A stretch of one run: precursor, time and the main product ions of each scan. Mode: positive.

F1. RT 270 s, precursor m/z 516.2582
123.0391:3
196.1083:4
197.1175:12
198.1691:4
208.0795:4
209.1364:3
210.0885:4
210.1307:8
211.0972:6
211.1336:100
212.1329:11
217.1572:4
227.1280:4
281.1249:3
288.0742:3
356.1872:4
359.1726:3
364.1172:3
388.2846:5
458.4391:3
464.0705:3
498.9381:3

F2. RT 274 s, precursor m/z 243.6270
143.0726:6
144.0481:10
147.0436:6
153.0639:5
155.0843:7
166.0724:8
172.0403:26
174.0623:6
177.0568:5
180.0748:6
181.0885:13
182.0964:42
183.1013:100
184.1029:11
196.1102:12
197.0771:8
197.1169:84
198.1177:7
199.0979:6
209.1051:8
232.1131:6
239.0821:5

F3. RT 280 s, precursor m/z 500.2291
183.1023:8
184.0882:5
210.0896:13
211.0971:100
212.0996:13

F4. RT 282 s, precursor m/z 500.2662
196.1134:3
197.1187:31
198.1218:4
210.0888:2
210.1277:7
211.0965:4
211.1337:100
212.1366:15
500.2640:27

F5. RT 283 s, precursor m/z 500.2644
196.1098:7
197.1179:37
198.1210:5
210.1263:12
211.0969:3
211.1337:100
212.1360:14
500.2656:15

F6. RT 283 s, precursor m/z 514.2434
182.0967:4
183.1019:31
184.0854:6
211.1319:2
224.1072:8
225.1123:100
226.1168:14

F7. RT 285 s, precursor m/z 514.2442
151.0785:3
179.0905:3
183.1021:17
183.1312:3
184.0884:10
193.0494:3
224.1063:21
225.1133:100
226.1115:9
237.1551:4
249.1147:4
267.1588:3
277.1906:5
302.9680:3
337.1080:4
338.1923:4
372.0502:4
381.8526:3
439.2975:5
483.2458:4
512.0823:3
512.3074:4

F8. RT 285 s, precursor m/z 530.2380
136.0562:5
155.0298:7
174.0924:6
182.0905:10
183.1032:23
184.0851:15
224.1105:12
225.1130:100
226.1149:16
241.1065:8
242.1171:10
279.2304:6
290.0522:6
310.8409:6
320.9040:6
337.1030:11
347.1153:7
381.3190:8
413.0164:5
423.1171:6
425.0614:8
465.2395:6

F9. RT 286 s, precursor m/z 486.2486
196.1114:13
197.1175:100
198.1206:14

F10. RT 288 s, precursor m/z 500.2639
196.1109:4
197.1172:13
210.1266:8
211.0968:4
211.1331:100
212.1368:15
500.2643:5

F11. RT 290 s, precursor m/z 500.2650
196.1125:5
197.1171:18
210.1272:9
211.1002:5
211.1336:100
212.1357:12
447.2375:2
500.2624:5

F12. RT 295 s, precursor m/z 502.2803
179.0874:6
183.1024:15
196.1103:13
197.1190:85
197.1591:7
198.1252:9
210.1294:10
211.0959:39
211.1338:100
212.1325:10
213.1444:6
220.9309:6
225.1568:6
336.3769:8
356.9859:6
433.3694:6
445.2271:6
486.2578:6
487.2565:9
499.2798:8
500.2596:10
502.2793:67

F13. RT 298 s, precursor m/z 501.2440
133.1037:2
182.0936:3
183.1010:12
184.0862:7
197.1168:6
198.1219:3
210.0901:4
211.0969:100
211.1331:10
212.0994:21
212.1364:4
219.1744:3
257.1380:2
445.2203:2
465.2548:3
481.2489:4
483.2570:3

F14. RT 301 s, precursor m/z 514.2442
159.0653:2
182.0945:2
183.1017:26
184.0840:11
184.1074:4
224.1057:7
225.1123:100
226.1155:16

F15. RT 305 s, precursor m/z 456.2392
95.0815:2
142.0932:3
159.0647:2
166.0792:4
180.0781:2
182.0958:12
183.1026:100
184.1090:13
185.1135:2
188.1502:2
208.1127:2
254.8304:2
256.8843:3
260.8596:2
310.0717:2
331.1398:2
335.1787:3
336.1919:2
353.1967:7
354.2023:3
367.0172:2

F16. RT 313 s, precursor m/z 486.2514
99.0806:7
133.0507:6
136.0595:5
149.0939:5
168.0788:5
183.1058:6
185.1294:6
189.1827:5
191.1433:5
195.1079:5
196.1134:13
197.1190:100
198.1223:18
199.1439:5
247.1627:5
329.8312:6
342.1695:6
417.2222:6
431.2730:11
433.3062:5
453.2567:7
483.2677:7

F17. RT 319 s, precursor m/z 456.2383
182.0958:11
183.1018:100
184.1051:13

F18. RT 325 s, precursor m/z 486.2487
146.0589:6
164.0702:3
198.0873:10
212.1059:14
213.1124:100
214.1153:15
274.1439:11
275.1455:4

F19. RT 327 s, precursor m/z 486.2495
83.0831:5
146.0582:3
164.0693:5
170.0777:4
172.0605:4
173.0098:4
175.0963:4
191.0402:4
198.0918:5
212.1071:14
212.1449:4
212.9189:4
213.1122:100
214.1163:10
240.0073:5
244.8640:4
274.1450:16
275.1489:4
284.1721:4
287.1814:4
320.9126:4
358.1154:4

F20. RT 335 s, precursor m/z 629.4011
140.0555:4
141.0725:4
171.1206:4
184.0759:4
195.1066:6
209.0799:5
252.9030:4
285.9436:4
311.2322:4
316.8277:4
326.1403:7
327.1369:5
360.9675:4
413.1767:5
428.9850:4
439.0254:4
523.1124:4
534.3730:4
567.2398:4
573.3831:4
597.0998:4
629.4001:100

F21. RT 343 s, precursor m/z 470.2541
183.1012:8
196.1109:12
197.1176:100
198.1208:13

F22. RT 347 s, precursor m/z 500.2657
153.1055:6
167.0170:8
171.1048:14
183.1006:33
184.0832:14
189.1298:8
208.9206:6
210.1236:7
224.1064:8
225.1129:100
226.1051:6
227.1016:9
269.1556:6
294.0276:6
294.1068:7
325.8498:6
333.9155:6
383.1148:6
443.1155:6
445.1953:6
447.2327:11
456.2204:6

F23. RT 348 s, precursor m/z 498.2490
182.0962:5
183.1014:32
184.0863:7
184.1024:6
224.1049:10
225.1122:100
226.1163:15

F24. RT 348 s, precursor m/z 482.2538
175.0318:6
196.1095:15
197.1177:100
198.1164:5
205.0361:6
209.0371:5
210.1284:19
211.1327:90
212.1368:20
219.0262:7
249.8134:6
254.9107:6
275.1667:5
276.1757:9
277.1757:10
285.0739:5
360.8839:5
369.1174:6
466.2268:9
467.2269:7
468.2296:8
482.2549:58

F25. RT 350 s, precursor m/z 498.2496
114.0748:4
120.9886:4
139.1117:5
182.1299:4
183.1030:29
184.0865:7
207.0337:5
224.1086:29
225.1119:100
226.1166:32
257.0114:6
258.7953:4
288.9507:5
295.7502:6
315.0235:4
342.0405:6
346.4160:6
351.0292:4
383.2515:4
423.1472:4
433.0440:5
444.1549:4

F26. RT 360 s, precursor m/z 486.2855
196.1097:14
197.1172:100
197.1541:7
198.1201:20
203.1546:5
207.0059:6
209.0799:4
210.1251:8
211.1335:51
212.1373:19
268.9677:4
299.2610:5
305.9022:4
346.9194:4
391.1021:4
401.0037:4
408.1585:5
411.2073:4
429.2969:4
443.1271:4
469.2560:8
484.2688:45

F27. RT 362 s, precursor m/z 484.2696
196.1113:11
197.1176:100
198.1210:13
210.1269:8
211.1333:90
212.1374:15
469.2463:6
484.2693:65

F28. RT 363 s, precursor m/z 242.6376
98.0561:3
117.0559:2
145.0539:2
162.0536:2
163.0605:5
170.0991:2
182.0923:5
184.0804:2
185.1161:2
196.1092:11
197.1176:100
198.1228:10
211.1312:9

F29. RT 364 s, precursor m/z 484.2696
196.1114:17
197.1176:100
198.1207:13
210.1263:13
211.1329:90
212.1373:16
469.2456:4
484.2693:47

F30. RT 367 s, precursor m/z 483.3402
135.0035:6
149.0967:6
163.0146:7
196.1098:6
197.1172:50
211.1301:22
217.1609:6
230.1441:5
300.2016:7
309.2438:7
354.7536:6
368.3362:9
402.8272:5
410.8572:5
440.2741:5
466.1957:7
483.3416:100

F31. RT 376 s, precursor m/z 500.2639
83.0871:6
112.9963:7
140.0650:7
146.0614:10
150.0658:7
153.1259:8
161.0764:6
177.0778:6
212.1091:13
213.1116:100
213.2194:6
214.1181:13
240.9804:9
254.1568:8
269.9590:7
278.0009:6
288.1601:24
291.1962:7
318.9503:6
325.0264:7
447.2992:6
500.2640:7

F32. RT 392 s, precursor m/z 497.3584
104.1068:16
124.9999:9
159.1172:4
177.1659:5
184.0729:65
185.0739:5
193.1414:5
309.2067:4
314.1249:6
326.9522:4
340.3097:5
376.2574:5
387.0328:4
403.1150:4
418.8893:4
428.3290:5
478.3327:7
497.3595:100

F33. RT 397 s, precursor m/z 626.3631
184.0722:4
204.9776:5
207.0001:4
225.9292:5
226.9856:5
292.2998:5
296.9514:4
329.9731:4
331.9574:5
344.9314:4
378.9091:4
393.0972:5
393.9695:6
394.9689:6
457.9868:5
478.9912:6
483.6507:5
534.3099:6
541.0165:21
558.0153:4
623.0291:100
624.0302:47

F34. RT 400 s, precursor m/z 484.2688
183.1013:3
196.1113:11
197.1171:100
198.1204:15

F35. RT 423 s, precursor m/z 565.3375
111.0706:3
135.0770:3
141.0164:3
178.0952:4
184.0742:3
185.0467:4
189.1145:4
212.9346:4
228.9789:3
357.3579:3
370.2474:4
436.9686:3
463.2901:4
479.2335:3
484.8886:3
500.7597:4
503.0140:3
505.2089:4
507.3329:15
509.1840:3
563.3768:4
565.3391:100

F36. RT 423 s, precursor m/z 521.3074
104.0527:7
184.0802:6
189.0331:6
211.1371:12
212.1335:7
215.2045:6
244.0241:6
247.9856:5
296.8895:5
400.1610:7
405.2482:6
418.1517:6
427.0673:5
463.3024:8
463.8797:6
504.3354:6
505.7549:7
521.3073:100

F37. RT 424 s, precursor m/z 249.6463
146.0579:4
166.0968:2
170.0921:3
177.0779:4
182.0931:3
183.1015:4
195.1052:3
196.1112:12
197.1178:100
198.1225:10
210.1254:3
211.1343:9
212.1392:5

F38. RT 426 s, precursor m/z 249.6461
145.0498:2
154.0731:3
155.0821:2
182.0946:5
183.1021:4
191.0930:2
196.1109:15
197.1182:100
198.1209:19
199.1300:3
211.1313:9
212.1351:8
214.1253:3

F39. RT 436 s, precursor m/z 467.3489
109.0823:5
133.9845:6
135.1176:11
135.9257:5
136.0767:6
174.1389:5
192.9934:6
248.0887:6
278.9873:5
343.2157:6
356.7550:5
367.7966:6
388.7612:5
400.8148:5
410.9723:7
467.3482:100

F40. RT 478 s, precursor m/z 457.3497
93.0719:5
107.0868:5
153.9808:4
158.9772:6
165.0865:10
193.1956:4
203.1808:4
230.8705:4
270.8595:4
274.7870:5
284.8170:4
286.9100:4
317.2238:4
335.1676:4
337.2118:4
398.2140:5
424.7720:5
441.9958:4
457.3487:100

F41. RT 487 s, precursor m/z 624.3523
211.1317:3
393.9714:4
413.9788:3
415.9740:2
475.9967:2
477.9870:6
540.0063:12
541.0070:3
558.0184:6
622.0304:100

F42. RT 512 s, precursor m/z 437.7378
109.0644:4
147.1102:4
155.0136:5
161.1335:5
162.9136:6
177.1608:4
210.1279:9
211.1337:100
212.1371:11
214.1005:4
222.0377:4
235.0942:48
236.1015:9
308.9781:4
335.8021:4
339.9761:4
346.1718:5
382.7364:3
386.8130:4
399.7839:5

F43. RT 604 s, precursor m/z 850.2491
223.0626:34
225.0398:12
281.0488:11
285.0109:12
297.0857:14
299.0633:50
300.0692:9
303.0254:7
341.0153:16
355.0699:100
356.0713:34
357.0663:22
359.0301:34
360.0240:10
361.0266:14
371.1009:42
372.0997:14
373.0800:17
374.0858:8
429.0919:16
430.0873:14
445.1178:10

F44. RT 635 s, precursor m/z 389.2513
140.8994:6
164.0348:5
172.0248:5
175.1022:5
181.0857:6
183.1014:6
184.8851:12
244.0707:6
276.1281:6
296.3311:7
329.1965:5
387.2324:22
387.2699:9
389.2502:100

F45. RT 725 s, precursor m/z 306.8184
107.0836:6
119.0602:6
153.1009:5
176.1043:5
190.0659:6
201.1274:7
204.0793:6
212.2368:6
213.2422:6
217.1213:5
235.0932:8
249.1072:6
259.1365:7
265.1634:7
265.2575:5
268.3004:7
289.1382:6
304.2979:10
305.1547:100
305.3002:17

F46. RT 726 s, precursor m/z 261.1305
91.0522:6
93.0710:6
103.9536:6
107.0522:5
121.9649:6
124.0723:5
130.0607:7
137.1080:8
146.0549:5
147.0765:6
161.0916:16
164.0880:6
179.0916:5
181.0065:5
189.0875:11
202.1426:6
203.1278:6
208.8802:6
218.1369:5
221.0916:9
222.1530:6
261.1317:100

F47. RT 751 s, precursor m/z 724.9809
159.0225:4
537.5742:4
538.0801:4
560.9998:4
562.6621:5
581.0387:4
582.0110:10
602.0138:5
608.1553:4
637.9481:4
655.5981:4
678.0015:5
681.9551:13
683.9593:12
695.9760:4
701.9604:100
702.9681:12
703.9574:37
704.9609:5
711.9628:21
713.9806:5
724.9869:6

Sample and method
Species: Mus musculus
Mass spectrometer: impact
Method: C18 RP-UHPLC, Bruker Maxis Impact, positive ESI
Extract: methanol-water (1:1)
Health: colorectal cancer
Material: caecum tissue
Dataset: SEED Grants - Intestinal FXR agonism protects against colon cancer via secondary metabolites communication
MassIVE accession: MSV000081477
